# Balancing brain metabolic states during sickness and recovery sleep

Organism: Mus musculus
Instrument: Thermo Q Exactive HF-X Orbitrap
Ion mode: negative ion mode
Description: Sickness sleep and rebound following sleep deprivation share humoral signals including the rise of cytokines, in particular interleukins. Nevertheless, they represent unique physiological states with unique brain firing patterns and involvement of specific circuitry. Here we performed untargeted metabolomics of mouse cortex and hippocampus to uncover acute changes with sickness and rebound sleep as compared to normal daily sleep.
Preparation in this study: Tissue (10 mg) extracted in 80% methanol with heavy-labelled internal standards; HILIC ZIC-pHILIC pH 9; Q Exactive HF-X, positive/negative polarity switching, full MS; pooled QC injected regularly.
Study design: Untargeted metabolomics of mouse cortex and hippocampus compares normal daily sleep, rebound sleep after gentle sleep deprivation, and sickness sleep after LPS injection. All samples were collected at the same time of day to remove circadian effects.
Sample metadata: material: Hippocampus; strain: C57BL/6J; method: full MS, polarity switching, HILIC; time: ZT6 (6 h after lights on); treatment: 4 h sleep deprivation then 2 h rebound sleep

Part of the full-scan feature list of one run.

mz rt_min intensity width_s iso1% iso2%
219.175 17.96 3.1e6 8 - -
174.041 17.96 2.1e6 8 - -
174.952 17.96 1.0e6 16 - -
87.045 17.98 3.1e6 19 - -
176.961 17.98 1.5e6 6 - -
179.056 17.98 1.3e6 18 - -
89.024 17.98 1.1e6 18 - -
174.976 18.00 7.0e5 8 - -
138.020 18.03 3.6e6 8 - -
94.991 18.03 2.1e6 5 - -
112.052 18.03 2.0e6 5 - -
93.034 18.05 3.8e6 7 - -
101.061 18.07 4.0e6 6 - -
94.990 18.07 2.1e6 5 - -
171.139 18.07 1.5e6 12 - -
143.108 18.09 3.0e6 8 - -
121.029 18.11 4.1e6 17 - -
115.076 18.15 4.4e6 6 - -
138.020 18.15 3.7e6 8 - -
176.961 18.15 1.5e6 14 - -
166.994 18.15 1.3e6 6 - -
216.925 18.15 7.6e5 30 - -
84.009 18.18 1.4e6 17 - -
96.970 18.20 2.1e6 5 - -
94.991 18.20 2.0e6 9 - -
73.029 18.20 1.9e6 15 - -
166.994 18.20 1.2e6 30 - -
115.040 18.20 9.3e5 36 - -
101.061 18.22 4.0e6 9 - -
171.139 18.22 1.4e6 5 - -
134.047 18.22 1.3e6 29 - -
78.959 18.24 3.0e6 16 - -
358.906 18.26 4.9e5 127 - -
171.139 18.28 1.4e6 6 - -
89.024 18.28 1.1e6 8 - -
174.952 18.28 1.0e6 20 - -
94.990 18.30 2.3e6 10 - -
702.849 18.30 6.4e5 120 - -
176.961 18.31 1.4e6 16 - -
138.020 18.33 3.6e6 17 - -
143.108 18.33 3.2e6 11 - -
171.139 18.33 1.4e6 7 - -
216.925 18.33 7.6e5 18 - -
89.024 18.35 1.1e6 11 4 15
196.939 18.37 2.3e6 7 - -
84.009 18.37 1.4e6 9 - -
174.952 18.37 9.8e5 34 - -
101.024 18.37 7.5e5 37 - -
374.866 18.37 5.3e5 129 - -
101.061 18.41 4.2e6 17 - -
87.045 18.41 3.2e6 29 - -
219.175 18.41 2.9e6 25 - -
94.993 18.43 5.4e5 6 - -
115.076 18.45 4.4e6 8 - -
196.939 18.45 2.3e6 33 - -
112.052 18.45 2.1e6 10 - -
96.970 18.45 2.1e6 11 - -
171.139 18.45 1.5e6 11 - -
129.092 18.47 2.2e6 5 - -
179.056 18.47 1.4e6 11 - -
143.108 18.50 3.0e6 7 - -
134.047 18.50 1.2e6 7 - -
121.029 18.56 4.1e6 3 - -
84.009 18.56 1.2e6 6 - -
174.977 18.56 4.7e5 7 - -
129.092 18.58 2.4e6 8 - -
94.991 18.58 2.3e6 6 - -
179.056 18.58 1.5e6 25 - -
176.961 18.58 1.4e6 6 - -
372.890 18.58 5.7e5 139 - -
115.076 18.60 4.6e6 6 - -
94.981 18.60 4.3e6 10 - -
93.034 18.60 3.8e6 6 - -
138.020 18.60 3.5e6 9 - -
87.045 18.60 3.0e6 5 - -
219.175 18.60 2.8e6 20 - -
171.139 18.60 1.5e6 26 - -
89.024 18.60 1.1e6 9 - -
174.975 18.60 7.2e5 33 - -
96.970 18.62 2.0e6 11 - -
89.024 18.67 1.2e6 6 - -
115.076 18.69 4.6e6 6 - -
101.061 18.69 4.0e6 23 - -
138.020 18.69 3.7e6 6 - -
84.009 18.69 1.4e6 16 - -
216.925 18.69 9.5e5 35 - -
176.961 18.71 1.4e6 11 - -
117.019 18.71 4.0e5 350 - -
174.041 18.73 2.3e6 38 7 -
93.035 18.75 3.8e6 23 - -
78.959 18.75 3.2e6 10 - -
143.108 18.75 2.9e6 9 - -
94.990 18.75 2.4e6 6 - -
96.970 18.75 2.1e6 6 - -
112.052 18.75 2.0e6 16 - -
134.047 18.75 1.3e6 15 - -
174.938 18.75 7.0e5 15 - -
550.843 18.75 5.4e5 80 - -
115.076 18.77 4.4e6 6 - -
121.029 18.77 4.3e6 36 - -
